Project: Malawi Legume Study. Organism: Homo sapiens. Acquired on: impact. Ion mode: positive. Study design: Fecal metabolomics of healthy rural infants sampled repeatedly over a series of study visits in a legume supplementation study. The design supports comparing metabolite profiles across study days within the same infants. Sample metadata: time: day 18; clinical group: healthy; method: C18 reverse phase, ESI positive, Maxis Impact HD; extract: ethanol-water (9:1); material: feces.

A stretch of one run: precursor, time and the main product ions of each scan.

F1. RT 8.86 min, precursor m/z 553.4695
mz: 298.3466 y: 9, mz: 420.7899 y: 5, mz: 446.7234 y: 4, mz: 497.2776 y: 6, mz: 498.2771 y: 5, mz: 550.5333 y: 4, mz: 550.6302 y: 94, mz: 551.6383 y: 41, mz: 553.4739 y: 100

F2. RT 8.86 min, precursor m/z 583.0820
mz: 184.8890 y: 100, mz: 247.8349 y: 72, mz: 248.8562 y: 74, mz: 267.1760 y: 42, mz: 279.2937 y: 43, mz: 282.8227 y: 42, mz: 310.3232 y: 41, mz: 378.8243 y: 40, mz: 523.4890 y: 49, mz: 581.4041 y: 51

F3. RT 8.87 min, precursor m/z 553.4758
mz: 242.8530 y: 4, mz: 283.2687 y: 5, mz: 298.3466 y: 8, mz: 497.3092 y: 4, mz: 535.4735 y: 4, mz: 550.5786 y: 8, mz: 550.6268 y: 75, mz: 551.3477 y: 5, mz: 551.6305 y: 47, mz: 553.4752 y: 100

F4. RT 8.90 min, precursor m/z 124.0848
mz: 80.0491 y: 1, mz: 115.9564 y: 1, mz: 116.9700 y: 1, mz: 124.0873 y: 100

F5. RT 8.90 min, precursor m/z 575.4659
mz: 216.2231 y: 5, mz: 244.1628 y: 5, mz: 293.2115 y: 16, mz: 295.2285 y: 4, mz: 321.2433 y: 14, mz: 324.2692 y: 5, mz: 447.3640 y: 6, mz: 573.3585 y: 5, mz: 573.4951 y: 7, mz: 575.4601 y: 100

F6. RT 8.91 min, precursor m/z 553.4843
mz: 81.0715 y: 5, mz: 90.9775 y: 4, mz: 265.2499 y: 5, mz: 271.2290 y: 20, mz: 283.2595 y: 11, mz: 298.3499 y: 7, mz: 299.2653 y: 7, mz: 299.3542 y: 5, mz: 550.6282 y: 100, mz: 551.6332 y: 69

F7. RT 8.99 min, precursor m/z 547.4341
mz: 80.9442 y: 11, mz: 162.9990 y: 7, mz: 276.9424 y: 10, mz: 277.2142 y: 16, mz: 298.3457 y: 32, mz: 335.2321 y: 8, mz: 526.5143 y: 8, mz: 545.4012 y: 12, mz: 545.4605 y: 32, mz: 547.4368 y: 100

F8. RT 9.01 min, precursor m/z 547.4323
mz: 95.0904 y: 8, mz: 116.0726 y: 7, mz: 139.1193 y: 8, mz: 226.8717 y: 5, mz: 298.3484 y: 17, mz: 323.2130 y: 9, mz: 428.0983 y: 6, mz: 545.3279 y: 8, mz: 545.4529 y: 100, mz: 547.4301 y: 26

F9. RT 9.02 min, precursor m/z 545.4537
mz: 184.8880 y: 11, mz: 252.2682 y: 12, mz: 270.2769 y: 20, mz: 524.5093 y: 14, mz: 525.5079 y: 33, mz: 542.4581 y: 20, mz: 542.5156 y: 54, mz: 543.4656 y: 14, mz: 543.5089 y: 18, mz: 545.4548 y: 100

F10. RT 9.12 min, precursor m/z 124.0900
mz: 82.0651 y: 1, mz: 83.0591 y: 1, mz: 115.9721 y: 1, mz: 116.9700 y: 1, mz: 124.0873 y: 100

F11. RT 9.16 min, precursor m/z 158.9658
mz: 90.9759 y: 100, mz: 91.9790 y: 6, mz: 117.9543 y: 8, mz: 143.0735 y: 7

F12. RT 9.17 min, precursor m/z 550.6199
mz: 119.0842 y: 52, mz: 130.0766 y: 28, mz: 131.0756 y: 28, mz: 145.0986 y: 45, mz: 157.0994 y: 40, mz: 173.1366 y: 37, mz: 198.1402 y: 29, mz: 264.2649 y: 29, mz: 298.3452 y: 100, mz: 299.3457 y: 43
